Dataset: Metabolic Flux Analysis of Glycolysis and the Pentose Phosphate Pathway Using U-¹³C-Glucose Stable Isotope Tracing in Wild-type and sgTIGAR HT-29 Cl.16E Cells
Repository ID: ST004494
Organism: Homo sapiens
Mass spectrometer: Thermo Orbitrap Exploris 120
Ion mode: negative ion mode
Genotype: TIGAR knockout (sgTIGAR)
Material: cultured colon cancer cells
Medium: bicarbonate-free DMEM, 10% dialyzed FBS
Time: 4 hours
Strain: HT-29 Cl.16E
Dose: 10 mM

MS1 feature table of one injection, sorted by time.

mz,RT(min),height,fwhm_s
414.213,0.51,5.9e5,3
213.150,0.51,4.4e5,2
237.186,0.51,3.3e5,2
281.176,0.51,2.8e5,2
554.309,0.52,5.0e5,5
172.040,0.52,3.9e5,1
72.993,0.52,3.1e5,2
159.056,0.52,2.6e5,1
556.286,0.52,2.8e5,4
531.293,0.52,2.1e5,5
269.139,0.53,1.2e6,2
555.283,0.53,3.8e5,4
244.138,0.53,2.5e5,2
285.207,0.53,2.4e5,3
229.181,0.53,2.1e5,2
155.866,0.53,1.9e5,2
613.251,0.53,1.9e5,4
634.276,0.53,1.8e5,2
203.002,0.53,3.9e5,1
273.134,0.53,2.3e5,3
230.997,0.53,2.2e5,1
782.498,0.53,2.1e5,3
810.530,0.53,2.0e5,4
270.208,0.54,8.6e5,2
289.166,0.54,6.1e5,2
153.869,0.54,3.5e5,3
136.892,0.54,2.8e5,3
226.018,0.54,2.6e5,1
225.111,0.54,2.4e5,1
482.295,0.54,2.0e5,3
492.273,0.54,2.0e5,3
553.277,0.54,1.5e6,4
885.550,0.54,9.2e5,3
504.273,0.54,8.7e5,3
134.895,0.54,8.5e5,3
530.289,0.54,8.1e5,4
492.346,0.54,6.3e5,4
881.519,0.54,4.9e5,3
129.056,0.54,3.1e5,2
199.134,0.54,2.8e5,2
155.108,0.54,2.7e5,2
502.258,0.54,2.6e5,2
911.566,0.54,2.6e5,4
608.261,0.54,2.5e5,3
557.300,0.54,2.4e5,4
610.276,0.54,2.3e5,3
531.282,0.54,2.2e5,4
585.352,0.54,2.0e5,2
855.503,0.54,1.9e5,3
732.482,0.54,1.3e6,2
833.519,0.54,1.2e6,2
861.550,0.54,1.1e6,2
626.346,0.54,9.8e5,3
201.113,0.54,7.4e5,1
883.535,0.54,6.4e5,3
538.351,0.54,5.8e5,3
297.134,0.54,5.4e5,2
857.519,0.54,5.3e5,2
566.383,0.54,5.2e5,3
125.097,0.54,4.9e5,1
509.288,0.54,4.9e5,2
508.341,0.54,4.5e5,3
215.165,0.54,4.1e5,1
859.535,0.54,4.0e5,2
784.514,0.54,3.6e5,3
887.567,0.54,3.6e5,3
909.550,0.54,3.5e5,4
608.393,0.54,2.7e5,3
664.381,0.54,2.2e5,3
831.503,0.54,1.8e5,2
807.503,0.55,1.5e6,2
602.347,0.55,1.0e6,2
506.325,0.55,8.1e5,2
628.362,0.55,7.6e5,3
578.346,0.55,7.5e5,2
863.566,0.55,5.3e5,2
604.363,0.55,5.2e5,2
563.347,0.55,5.0e5,2
568.399,0.55,4.9e5,2
198.077,0.55,4.3e5,1
249.032,0.55,4.2e5,1
256.192,0.55,4.0e5,1
600.331,0.55,3.8e5,2
557.320,0.55,3.7e5,2
335.148,0.55,3.1e5,2
187.134,0.55,2.9e5,2
565.362,0.55,2.9e5,2
194.119,0.55,2.5e5,1
583.335,0.55,2.5e5,2
287.223,0.55,2.2e5,1
805.487,0.55,2.0e5,2
357.222,0.55,1.8e5,1
481.257,0.55,1.8e5,2
464.315,0.55,1.7e6,2
526.294,0.55,1.7e6,2
303.064,0.55,1.4e6,1
540.367,0.55,1.2e6,2
514.325,0.55,1.2e6,1
221.082,0.55,8.2e5,2
537.331,0.55,8.1e5,2
568.362,0.55,7.6e5,2
502.294,0.55,7.3e5,1
277.018,0.55,6.4e5,1
450.207,0.55,6.0e5,1
566.346,0.55,6.0e5,2
557.356,0.55,5.4e5,2
462.299,0.55,5.1e5,2
345.228,0.55,5.1e5,1
177.092,0.55,4.7e5,1
401.088,0.55,4.3e5,1
163.061,0.55,4.3e5,1
129.092,0.55,4.2e5,2
540.331,0.55,4.1e5,2
636.350,0.55,4.0e5,2
365.118,0.55,3.8e5,1
305.061,0.55,3.8e5,1
185.118,0.55,3.5e5,2
435.252,0.55,2.8e5,2
483.169,0.55,2.8e5,1
662.365,0.55,2.8e5,3
725.389,0.55,2.7e5,1
327.218,0.55,2.7e5,2
464.278,0.55,2.6e5,1
676.383,0.55,2.6e5,1
241.145,0.55,2.6e5,5
341.038,0.55,2.4e5,1
123.902,0.55,2.4e5,18
450.299,0.55,2.4e5,2
339.041,0.55,2.3e5,1
678.399,0.55,2.2e5,2
93.035,0.55,2.2e5,1
149.061,0.55,2.2e5,1
535.315,0.55,2.1e5,1
94.030,0.55,2.0e5,1
466.330,0.55,2.0e5,2
406.208,0.55,2.0e5,2
450.263,0.56,1.6e6,2
134.047,0.56,1.3e6,1
526.315,0.56,1.2e6,2
699.417,0.56,1.0e6,2
452.278,0.56,9.5e5,2
387.212,0.56,9.4e5,1
285.126,0.56,9.2e5,1
713.397,0.56,6.5e5,2
476.278,0.56,6.3e5,1
296.082,0.56,6.0e5,1
527.287,0.56,5.0e5,1
639.396,0.56,4.8e5,2
270.117,0.56,4.4e5,2
343.213,0.56,4.3e5,2
408.224,0.56,3.9e5,2
777.449,0.56,3.2e5,3
702.392,0.56,3.0e5,2
653.376,0.56,3.0e5,2
225.150,0.56,2.7e5,4
711.381,0.56,2.6e5,2
301.099,0.56,2.6e5,1
225.161,0.56,2.4e5,1
301.202,0.56,2.2e5,1
529.304,0.56,1.9e5,2
498.289,0.56,1.3e6,2
132.013,0.56,3.4e5,1
751.434,0.56,2.9e5,3
264.158,0.56,2.1e5,1
289.102,0.57,1.0e6,2
418.069,0.57,8.9e5,2
74.007,0.57,8.3e5,2
333.092,0.57,6.3e5,2
171.103,0.57,3.3e5,3
415.095,0.57,2.9e5,2
171.060,0.57,2.0e5,1
112.986,0.58,1.0e6,4
188.986,0.59,4.5e5,2
143.916,0.62,1.9e5,14
223.028,0.70,1.5e6,58
168.989,0.77,7.9e5,3
115.076,0.79,3.2e5,6
168.989,0.80,8.0e5,4
101.061,0.81,3.2e5,10
143.991,0.81,2.8e5,19
119.947,0.81,2.6e5,17
182.046,0.83,4.7e5,6
371.059,0.83,4.5e5,13
111.020,0.84,3.8e5,4
211.059,0.87,2.2e5,8
214.033,0.88,3.4e5,8
137.083,0.88,1.9e5,6
165.078,0.89,3.6e5,5
149.061,0.89,2.5e5,8
80.965,0.92,4.9e5,3
143.991,0.92,2.7e5,2
95.025,0.92,2.6e5,3
168.989,0.93,7.5e5,5
169.070,0.95,4.3e5,2
142.087,0.95,3.4e5,7
116.929,0.96,7.7e5,5
143.991,0.96,3.2e5,2
119.947,0.96,2.9e5,4
168.989,0.97,7.9e5,2
138.056,0.97,4.2e5,5
